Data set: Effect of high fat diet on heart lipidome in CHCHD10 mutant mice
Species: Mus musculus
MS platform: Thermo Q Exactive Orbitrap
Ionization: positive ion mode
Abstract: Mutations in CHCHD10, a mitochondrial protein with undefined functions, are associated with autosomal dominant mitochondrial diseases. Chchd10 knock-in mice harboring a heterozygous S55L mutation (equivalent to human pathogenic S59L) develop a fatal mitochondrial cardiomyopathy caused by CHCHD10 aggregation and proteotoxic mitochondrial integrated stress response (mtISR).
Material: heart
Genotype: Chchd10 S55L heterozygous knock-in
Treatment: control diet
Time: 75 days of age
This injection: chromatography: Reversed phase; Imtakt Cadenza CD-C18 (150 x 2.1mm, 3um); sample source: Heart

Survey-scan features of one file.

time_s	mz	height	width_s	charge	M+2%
1392	966.7532	8.8e5	6	1	-
1392	949.8612	7.6e5	24	-	-
1392	1189.7636	5.5e5	13	-	-
1392	964.7950	5.3e5	9	-	-
1392	663.6274	4.9e5	21	-	-
1392	732.7221	4.3e5	7	-	-
1392	904.7579	4.2e5	6	-	-
1392	635.5422	4.1e5	15	-	-
1392	704.6909	3.3e5	8	-	-
1392	921.3098	3.0e5	12	-	-
1393	629.5496	3.4e6	24	1	15
1393	1000.8892	2.8e6	19	1	-
1393	986.8737	1.7e6	17	1	-
1393	864.7057	1.5e6	18	-	-
1393	706.6700	1.4e6	8	1	-
1393	890.7250	1.1e6	11	1	-
1393	941.7967	8.5e5	34	-	-
1393	959.8460	6.4e5	7	-	-
1393	934.8442	6.3e5	17	1	-
1393	776.6750	5.9e5	12	1	-
1393	689.6433	5.7e5	11	-	-
1393	648.6298	4.5e5	20	-	-
1393	906.8100	4.2e5	23	-	-
1393	994.3285	4.0e5	19	1	-
1393	754.7278	3.8e5	6	-	-
1393	650.5221	3.7e5	18	-	-
1393	1020.8330	3.2e5	6	-	-
1394	1032.8343	2.6e6	11	1	31
1394	992.7695	1.8e6	8	1	-
1394	710.6654	5.3e5	9	-	-
1394	956.8017	4.4e5	11	-	-
1394	834.7165	3.5e5	12	-	-
1394	1187.7503	3.2e5	6	-	-
1394	684.6496	3.2e5	8	-	-
1394	825.7363	3.1e5	11	-	-
1394	665.4596	3.0e5	19	-	-
1395	842.7101	2.4e6	9	1	19
1395	724.7160	1.2e6	9	1	-
1395	680.6909	8.1e5	9	1	-
1395	982.8184	6.3e5	11	1	-
1395	931.8103	5.9e5	14	-	-
1395	794.6448	5.3e5	11	-	-
1395	1023.8834	5.0e5	7	-	-
1395	680.6550	4.7e5	8	1	-
1395	803.6943	3.5e5	13	-	-
1395	587.5405	3.0e5	15	-	-
1396	712.6444	3.1e6	9	1	14
1396	946.8424	1.8e6	20	1	-
1396	885.7888	1.6e6	13	-	-
1396	895.8141	1.5e6	14	1	-
1396	1070.8498	1.1e6	11	1	35
1396	925.7829	6.7e5	14	1	-
1396	522.5605	6.1e5	11	-	-
1396	998.8730	5.6e5	15	-	-
1396	997.8679	5.4e5	7	-	-
1396	398.4355	4.1e5	7	-	-
1396	1121.9960	3.9e5	23	-	-
1396	796.7366	3.8e5	15	1	-
1396	933.8319	3.6e5	13	-	-
1396	860.7321	3.6e5	14	-	-
1396	429.3724	3.0e5	23	-	-
1396	698.2551	3.0e5	15	-	-
1397	838.7476	1.9e6	12	1	17
1397	367.3357	1.6e6	8	1	-
1397	663.9485	4.7e5	24	-	-
1397	957.8191	4.7e5	12	-	-
1397	822.7536	4.3e5	24	1	-
1397	606.5494	3.1e5	9	-	-
1399	920.8228	6.3e6	24	1	22
1399	1008.8343	3.6e6	11	1	-
1399	895.7392	5.8e5	9	-	-
1399	665.5872	3.0e5	5	-	-
1400	808.5838	4.7e6	5	-	-
1400	787.6669	4.5e6	5	-	-
1400	792.5524	4.2e6	5	1	26
1400	806.5686	3.5e6	5	1	-
1400	815.6975	3.0e6	7	-	-
1400	942.7534	2.9e6	15	1	-
1400	768.5530	2.4e6	5	1	-
1400	638.5712	2.1e6	5	1	-
1400	748.5269	2.1e6	5	-	-
1400	764.5737	1.7e6	49	-	-
1400	734.5690	1.7e6	5	1	-
1400	801.6837	1.4e6	6	1	-
1400	636.5558	1.4e6	5	1	-
1400	726.6592	1.1e6	14	1	-
1400	744.5534	1.1e6	5	-	-
1400	886.7912	1.0e6	12	1	-
1400	766.5761	1.0e6	5	-	-
1400	612.5558	9.9e5	6	-	-
1400	876.8026	7.8e5	4	-	-
1400	802.7640	7.1e5	12	1	-
1400	618.5136	7.1e5	30	-	-
1400	902.8184	6.9e5	4	-	-
1400	662.5717	6.9e5	5	-	-
1400	759.6370	6.7e5	5	-	-
1400	746.5658	6.6e5	10	-	-
1400	870.6953	5.9e5	7	1	-
1400	614.5721	5.1e5	18	-	-
1400	752.5592	4.5e5	7	-	-
